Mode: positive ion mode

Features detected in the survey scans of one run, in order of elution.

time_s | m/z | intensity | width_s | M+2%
932 | 622.641 | 2.7e1 | 5 | -
932 | 510.510 | 2.4e1 | 5 | -
932 | 535.521 | 1.5e1 | 4 | -
932 | 113.963 | 1.2e1 | 5 | -
932 | 472.490 | 7.1e0 | 4 | -
932 | 422.359 | 6.1e0 | 2 | -
932 | 660.665 | 2.0e1 | 4 | -
932 | 468.468 | 1.2e1 | 5 | -
932 | 481.468 | 1.1e1 | 3 | -
933 | 564.551 | 3.8e1 | 8 | -
933 | 142.995 | 2.4e1 | 7 | -
933 | 678.712 | 1.7e1 | 3 | -
933 | 619.599 | 1.7e1 | 7 | -
933 | 506.460 | 1.3e1 | 9 | -
933 | 615.583 | 1.0e1 | 6 | -
933 | 468.448 | 7.1e0 | 5 | -
933 | 562.546 | 3.7e1 | 5 | -
933 | 522.504 | 2.5e1 | 5 | -
933 | 574.552 | 2.3e1 | 6 | -
933 | 117.963 | 1.6e1 | 5 | -
934 | 146.985 | 3.1e1 | 3 | -
934 | 617.577 | 1.5e1 | 5 | -
934 | 600.558 | 2.0e1 | 6 | -
934 | 591.565 | 1.8e1 | 3 | -
934 | 625.636 | 1.4e1 | 5 | -
935 | 102.130 | 2.4e1 | 17 | -
935 | 384.358 | 3.2e1 | 5 | -
935 | 110.019 | 1.7e1 | 14 | -
935 | 601.550 | 1.6e1 | 4 | -
935 | 657.614 | 1.0e1 | 4 | -
935 | 137.973 | 9.1e0 | 2 | -
936 | 620.609 | 3.1e1 | 12 | -
936 | 548.519 | 2.5e1 | 8 | -
936 | 593.571 | 2.3e1 | 4 | -
936 | 612.633 | 1.3e1 | 4 | -
936 | 113.518 | 1.0e1 | 3 | -
936 | 802.562 | 4.1e0 | 4 | -
936 | 606.607 | 3.7e1 | 11 | -
936 | 520.499 | 2.1e1 | 3 | -
937 | 650.670 | 2.7e1 | 6 | -
937 | 676.675 | 2.0e1 | 7 | -
937 | 928.242 | 1.4e1 | 3 | -
937 | 490.447 | 1.1e1 | 4 | -
937 | 314.902 | 5.1e0 | 3 | -
937 | 594.600 | 3.5e1 | 8 | -
937 | 582.604 | 2.8e1 | 4 | -
937 | 524.513 | 2.8e1 | 4 | -
937 | 534.509 | 2.6e1 | 5 | -
937 | 549.532 | 1.9e1 | 10 | -
937 | 286.918 | 1.6e1 | 4 | -
937 | 715.207 | 1.5e1 | 4 | -
938 | 146.988 | 2.9e1 | 4 | -
938 | 674.659 | 2.1e1 | 7 | -
938 | 637.668 | 1.9e1 | 3 | -
938 | 621.617 | 1.8e1 | 5 | -
938 | 617.564 | 1.3e1 | 5 | -
938 | 640.580 | 9.1e0 | 3 | -
938 | 167.984 | 7.1e0 | 4 | -
938 | 588.550 | 2.9e1 | 13 | -
938 | 526.549 | 2.9e1 | 3 | -
938 | 664.677 | 2.0e1 | 4 | -
938 | 313.917 | 1.1e1 | 4 | -
938 | 111.661 | 5.1e0 | 5 | -
939 | 586.544 | 2.0e1 | 4 | -
939 | 498.517 | 1.9e1 | 6 | -
939 | 538.536 | 3.7e1 | 4 | -
939 | 245.888 | 3.2e1 | 5 | -
939 | 138.979 | 2.6e1 | 11 | -
939 | 581.583 | 2.3e1 | 3 | -
939 | 644.613 | 2.3e1 | 4 | -
939 | 605.589 | 2.0e1 | 8 | -
939 | 100.962 | 1.9e1 | 9 | -
939 | 117.964 | 1.6e1 | 6 | -
939 | 527.540 | 1.3e1 | 5 | -
939 | 698.646 | 9.1e0 | 4 | -
940 | 142.991 | 2.5e1 | 19 | -
940 | 558.513 | 2.1e1 | 3 | -
940 | 103.960 | 2.0e1 | 7 | -
940 | 584.507 | 1.6e1 | 4 | -
940 | 247.876 | 8.1e0 | 5 | -
940 | 580.577 | 3.5e1 | 6 | -
940 | 145.962 | 3.0e1 | 5 | -
940 | 183.967 | 1.3e1 | 4 | -
940 | 643.620 | 1.2e1 | 4 | -
940 | 716.689 | 1.2e1 | 6 | -
940 | 110.023 | 1.1e1 | 6 | -
940 | 684.634 | 1.1e1 | 3 | -
941 | 554.571 | 3.6e1 | 12 | -
941 | 510.517 | 2.8e1 | 4 | -
941 | 391.282 | 1.1e1 | 3 | -
941 | 185.122 | 7.2e0 | 4 | -
941 | 146.982 | 2.9e1 | 6 | -
941 | 182.189 | 1.5e1 | 3 | -
941 | 244.889 | 1.3e1 | 4 | -
941 | 429.407 | 1.2e1 | 3 | -
941 | 483.478 | 1.2e1 | 3 | -
941 | 928.276 | 1.2e1 | 5 | -
942 | 102.129 | 2.0e1 | 5 | -
942 | 732.752 | 8.1e0 | 8 | -
942 | 455.441 | 7.1e0 | 4 | -
